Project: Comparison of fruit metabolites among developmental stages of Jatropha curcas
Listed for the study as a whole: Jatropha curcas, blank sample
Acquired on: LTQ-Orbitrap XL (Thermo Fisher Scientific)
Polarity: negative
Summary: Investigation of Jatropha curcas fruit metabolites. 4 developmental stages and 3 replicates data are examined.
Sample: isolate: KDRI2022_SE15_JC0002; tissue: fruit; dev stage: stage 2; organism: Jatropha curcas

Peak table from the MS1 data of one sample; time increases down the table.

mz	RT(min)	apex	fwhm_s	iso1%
112.985	3.18	1.4e5	121	-
143.035	3.29	1.1e5	14	-
268.961	3.50	1.3e5	123	-
348.095	3.74	1.3e5	12	-
266.964	3.95	6.1e5	208	-
112.985	3.95	1.5e5	57	-
140.986	4.15	1.2e5	39	-
222.956	4.42	6.0e5	23	-
164.950	4.54	1.4e5	16	-
125.024	4.57	1.0e5	14	-
332.942	4.69	6.8e5	14	8
636.045	4.69	1.9e5	9	31
322.941	4.69	1.6e5	9	-
765.184	4.69	1.4e5	9	-
336.936	4.69	1.3e5	9	-
148.950	4.69	1.3e5	7	-
752.021	4.69	1.2e5	9	39
446.922	4.72	6.4e5	18	19
560.900	4.72	3.1e5	10	36
246.959	4.72	1.2e5	23	-
750.025	4.72	1.1e5	10	-
690.041	4.75	4.0e5	13	49
450.916	4.75	1.8e5	13	-
262.930	4.75	1.7e5	30	26
676.879	4.75	1.2e5	15	-
289.948	4.75	1.1e5	28	-
360.939	4.75	1.0e5	12	-
564.896	4.77	1.3e5	15	-
272.963	4.80	1.2e5	11	-
272.950	4.80	1.1e5	24	-
272.952	4.80	1.1e5	13	-
816.364	4.83	1.1e5	16	-
563.900	4.83	1.0e5	28	-
588.403	4.85	2.3e5	18	50
644.894	4.85	1.9e5	18	81
946.341	4.85	1.7e5	16	70
545.910	4.85	1.7e5	19	-
530.913	4.85	1.5e5	10	-
600.901	4.85	1.3e5	18	-
761.870	4.85	1.1e5	18	-
